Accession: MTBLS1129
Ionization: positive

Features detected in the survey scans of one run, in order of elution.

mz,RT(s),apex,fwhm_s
220.026,52,6.8e3,8
189.007,55,1.7e4,4
322.076,55,1.2e4,5
344.058,55,1.1e4,5
360.024,55,9.9e3,6
132.102,55,2.5e4,3
189.521,55,6.9e3,6
180.516,55,6.4e3,6
86.096,55,2.6e4,3
216.053,55,2.2e4,3
236.073,57,1.6e4,6
325.148,57,9.2e3,3
176.038,58,1.7e4,4
260.195,59,9.2e3,3
432.239,60,2.8e4,2
413.104,60,9.1e3,5
301.144,60,2.6e4,2
347.149,60,2.2e4,3
319.154,60,1.8e4,2
470.184,60,1.3e4,3
399.109,60,1.2e4,3
234.065,60,1.0e4,4
233.043,60,9.5e3,4
300.005,60,8.0e3,4
364.136,60,7.6e3,4
275.090,60,6.6e3,3
268.020,60,6.0e3,4
454.218,60,5.8e3,2
200.077,60,8.5e3,4
429.551,61,6.1e3,5
241.978,61,3.7e4,2
88.950,61,2.7e4,1
141.000,61,1.9e4,30
198.938,61,1.9e4,2
77.036,61,1.6e4,2
467.189,61,7.1e3,1
385.128,62,2.4e4,6
170.066,62,8.5e3,7
673.079,62,7.0e3,5
635.136,62,2.6e4,5
217.710,62,9.4e3,2
689.049,62,7.1e3,5
338.041,62,7.0e3,7
613.409,62,5.8e3,2
299.069,62,5.3e3,3
130.050,63,2.6e4,4
355.074,63,2.5e4,4
318.070,63,2.3e4,4
298.572,63,2.2e4,4
538.126,63,1.6e4,4
307.400,63,1.2e4,3
319.066,63,9.0e3,3
353.017,63,8.3e3,5
242.562,63,6.6e3,4
337.043,63,1.9e4,6
275.569,63,1.7e4,5
334.044,63,9.9e3,5
409.085,63,8.1e3,5
412.987,63,6.3e3,5
241.153,64,5.9e3,11
189.007,66,7.5e3,3
255.943,66,6.7e3,8
271.151,67,7.6e3,8
165.049,68,8.2e3,8
195.963,69,5.6e3,22
311.123,69,8.0e3,5
165.046,70,7.5e3,9
255.945,70,7.5e3,3
130.967,71,1.5e4,78
288.204,72,5.3e3,4
257.975,73,6.5e3,12
185.023,74,5.4e3,14
136.062,75,1.2e4,6
165.049,75,6.9e3,5
220.023,75,5.9e3,23
268.103,75,1.6e4,5
185.023,76,5.9e3,3
348.069,77,1.5e4,6
255.942,77,7.7e3,9
218.145,77,1.6e4,2
236.073,78,2.6e4,13
165.046,80,7.3e3,10
151.035,80,5.5e3,53
255.945,81,9.1e3,5
139.987,81,5.6e3,136
154.990,81,5.7e3,54
239.101,82,7.0e3,5
236.073,83,2.8e4,2
159.969,83,1.0e4,52
257.975,83,6.8e3,11
268.127,84,7.1e3,4
388.256,86,5.9e3,5
306.081,87,3.3e4,7
322.055,87,8.2e3,8
284.099,88,2.8e4,6
135.030,88,9.5e3,6
412.078,88,7.2e3,6
482.994,88,6.0e3,6
269.089,88,9.1e3,5
412.073,88,7.3e3,3
429.066,88,6.7e3,5
220.999,88,3.4e4,6
574.161,88,2.6e4,4
159.027,88,2.0e4,8
371.050,88,1.5e4,6
559.392,88,1.4e4,3
193.003,88,8.3e3,6
370.031,88,6.7e3,5
368.049,88,5.5e3,6
638.109,88,5.4e3,4
119.035,89,1.4e4,6
269.086,89,9.1e3,6
154.022,89,6.6e3,6
388.039,89,5.9e3,7
337.061,89,5.4e3,6
229.152,89,1.0e4,7
241.978,91,3.6e4,2
88.951,91,2.9e4,1
198.939,91,1.8e4,1
77.036,91,1.6e4,1
163.026,91,1.4e4,2
350.832,91,1.2e4,2
231.907,91,1.1e4,47
101.950,91,5.5e3,37
255.945,92,8.9e3,2
185.023,92,5.9e3,8
236.999,94,5.4e3,6
255.942,94,7.7e3,4
110.008,95,3.1e4,76
215.092,96,7.9e3,84
272.933,97,5.3e3,13
158.961,98,7.8e3,9
255.945,98,7.6e3,3
123.042,98,6.7e3,3
218.151,99,1.1e4,24
236.073,99,2.8e4,6
173.078,99,1.7e4,5
290.085,102,8.1e3,5
236.073,103,2.7e4,7
195.961,103,5.3e3,16
290.945,103,9.3e3,40
165.046,103,7.3e3,26
118.122,103,1.1e4,48
257.975,103,7.4e3,23
273.954,103,1.4e4,49
203.033,104,9.4e3,49
79.018,104,8.6e3,50
128.019,104,2.5e4,52
220.023,104,8.2e3,20
187.056,104,6.7e3,49
160.987,105,1.6e4,50
185.023,105,7.1e3,10
291.051,106,1.6e4,3
275.073,106,2.8e4,4
134.117,106,1.3e4,8
348.146,106,6.2e3,3
293.075,106,5.3e3,3
159.027,107,1.0e4,4
255.945,107,8.7e3,5
328.171,107,5.3e3,2
350.659,108,7.8e3,2
285.667,109,1.4e4,3
304.643,109,6.3e3,3
412.257,109,1.8e4,3
570.320,109,5.8e3,4
417.207,109,1.2e4,3
192.065,110,2.0e4,3
412.252,110,1.7e4,3
146.060,110,1.2e4,3
255.942,110,8.6e3,4
349.513,110,8.6e3,2
420.104,110,6.2e3,3
319.635,110,8.0e3,2
136.073,110,6.2e3,2
185.024,110,6.2e3,3
174.054,110,5.5e3,4
638.263,110,5.3e3,2
594.300,110,1.8e4,3
209.093,110,9.8e3,3
616.279,110,5.7e3,3
351.165,111,2.3e4,2
370.138,111,6.5e3,2
345.223,111,5.9e3,2
280.674,112,1.6e4,3
167.012,112,9.1e3,50
630.085,112,2.1e4,2
327.059,112,2.0e4,2
271.670,112,1.1e4,2
334.520,112,9.6e3,2
668.028,112,8.6e3,3
560.335,112,6.8e3,3
272.166,112,6.1e3,4
349.712,112,5.8e3,3
346.033,112,2.7e4,2
112.050,112,2.1e4,2
542.069,112,2.0e4,2
355.037,112,1.9e4,2
653.110,112,1.7e4,2
136.062,112,1.6e4,2
388.008,112,6.8e3,2
278.071,112,6.7e3,1
152.056,113,2.6e4,2
378.212,113,6.7e3,2
338.047,113,6.5e3,2
556.002,113,5.3e3,2
70.013,113,5.3e3,51
354.028,113,1.3e4,2
464.081,113,7.2e3,3
153.040,113,7.1e3,2
479.580,113,1.9e4,2
669.106,113,1.5e4,2
498.554,113,9.9e3,2
716.391,113,8.5e3,2
279.092,113,7.5e3,2
416.731,113,7.5e3,2
303.164,113,7.1e3,2
493.293,114,1.2e4,2
504.284,114,1.0e4,2
486.285,114,1.7e4,2
263.071,114,7.6e3,3
497.276,114,7.4e3,2
254.161,114,5.8e3,2
91.054,114,3.8e4,2
119.073,114,3.2e4,2
572.136,114,2.4e4,2
93.070,114,2.3e4,3
131.049,114,2.1e4,2
77.038,114,2.1e4,2
267.029,114,1.7e4,3
204.033,114,1.7e4,2
302.000,114,1.4e4,3
188.066,114,1.3e4,3
333.991,114,1.2e4,3
534.193,114,1.1e4,2
117.057,114,1.1e4,2
654.096,114,1.0e4,2
453.064,114,9.5e3,2
391.094,114,8.9e3,3
388.085,114,7.1e3,2
467.079,114,5.5e3,2
210.050,114,5.3e3,2
234.062,114,1.1e4,2
621.327,114,8.1e3,2
279.096,115,8.0e3,2
281.113,115,9.4e3,3
337.697,115,7.0e3,3
674.379,115,6.9e3,2
314.183,115,6.0e3,2
718.340,115,5.8e3,2
629.133,115,5.4e3,3
414.270,116,1.1e4,2
306.050,116,6.2e3,2
479.288,116,2.5e4,2
336.069,116,1.7e4,2
244.165,116,1.7e4,3
490.282,116,1.5e4,3
357.248,116,1.0e4,2
343.232,116,5.8e3,2
549.278,116,1.1e4,2
207.639,116,1.0e4,2
309.187,116,9.4e3,2
587.617,116,9.0e3,2
421.760,116,7.2e3,2
483.272,117,3.9e4,2
440.969,117,1.7e4,2
441.218,117,1.2e4,2
490.276,117,1.2e4,2
494.261,117,1.1e4,2
308.686,117,8.7e3,2
450.706,117,6.8e3,2
304.160,117,6.1e3,4
323.070,117,1.3e4,3
392.713,117,9.4e3,2
381.723,117,7.7e3,2
236.070,117,8.5e3,21
751.377,117,8.3e3,1
474.252,117,5.3e3,2
250.093,118,3.8e4,1
240.102,118,1.9e4,2
350.217,118,1.0e4,2
398.176,118,7.0e3,2
273.951,118,6.9e3,3
262.083,118,6.4e3,2
136.062,118,1.2e4,2
352.188,118,5.8e3,3
310.130,118,6.7e3,3
305.086,119,1.8e4,2
430.203,119,1.0e4,2
419.214,119,6.6e3,2
79.018,119,5.5e3,24
265.080,119,3.9e4,2
487.238,119,3.8e4,2
408.221,119,3.6e4,2
498.228,119,1.8e4,2
328.696,119,1.4e4,2
393.723,119,1.2e4,2
506.211,119,1.2e4,2
337.810,119,1.2e4,2
427.197,119,1.0e4,2
443.722,119,1.0e4,2
465.704,119,8.9e3,2
520.212,119,8.1e3,2
368.721,119,6.3e3,2
436.256,119,9.5e3,2
359.538,120,7.7e3,2
370.208,120,6.7e3,2
546.806,120,1.7e4,2
377.522,120,8.4e3,2
497.770,120,7.0e3,2
381.701,121,3.5e4,2
329.164,121,8.1e3,2
272.166,121,6.7e3,5
400.681,121,6.1e3,2
586.314,121,6.1e3,2
669.721,121,5.7e3,2
558.279,121,5.7e3,3
316.051,121,3.0e4,2
198.939,121,1.7e4,1
188.915,121,1.1e4,2
231.907,121,1.0e4,19
77.037,121,9.9e3,2
273.951,121,8.0e3,2
259.989,121,7.8e3,2
160.987,121,1.2e4,203
374.877,121,7.0e3,2
185.023,121,6.6e3,15
315.678,122,3.0e4,2
446.199,122,1.2e4,2
329.672,122,7.4e3,3
165.045,122,6.8e3,38
353.191,122,6.3e3,3
438.209,122,5.7e3,2
630.344,122,5.5e3,1
407.688,122,1.4e4,2
297.803,122,1.0e4,2
430.228,122,9.6e3,2
352.196,122,7.0e3,2
315.187,122,6.2e3,3
405.205,122,6.1e3,3
348.103,122,5.6e3,2
717.349,122,5.5e3,1
337.198,123,7.2e3,2
259.150,123,6.5e3,2
297.155,123,6.3e3,2
390.211,123,2.9e4,2
170.058,123,1.1e4,2
566.766,123,7.2e3,2
214.583,123,6.3e3,2
502.249,124,1.0e4,2
358.693,124,3.8e4,2
377.668,124,7.8e3,2
118.122,124,5.9e3,20
572.766,124,5.3e3,2
218.151,124,6.1e3,11
318.166,125,3.6e4,2
360.200,125,1.6e4,3
635.324,125,1.1e4,2
360.539,125,9.3e3,2
679.287,125,8.0e3,2
513.094,125,7.3e3,2
340.147,125,6.9e3,2
139.017,125,8.2e3,220
657.308,125,6.0e3,2
290.941,125,5.5e3,3
403.717,126,1.7e4,2
404.213,126,8.3e3,3
221.656,126,2.1e4,2
397.246,126,1.0e4,2
343.232,126,9.1e3,2
317.793,126,6.8e3,2
300.685,126,6.6e3,3
305.847,126,6.1e3,2
359.865,126,6.0e3,1
172.309,126,5.9e3,1
442.297,126,5.4e3,2
396.995,126,1.2e4,2
181.071,126,1.1e4,2
481.246,126,9.4e3,2
356.105,126,7.5e3,2
433.225,126,6.6e3,3
317.997,126,6.3e3,2
220.117,127,2.6e4,2
279.168,127,2.6e4,2
273.955,127,7.9e3,12
370.538,127,5.6e3,3
364.537,127,6.6e3,2
363.672,127,7.7e3,2
659.329,127,1.6e4,2
352.150,127,1.0e4,2
382.160,127,8.0e3,2
449.207,127,7.6e3,2
681.304,127,5.6e3,1
281.151,128,1.1e4,2
367.708,128,1.0e4,3
367.958,128,8.3e3,2
489.940,128,6.5e3,3
290.946,128,5.6e3,22
299.189,128,1.9e4,2
252.071,128,9.4e3,2
489.932,128,6.0e3,3
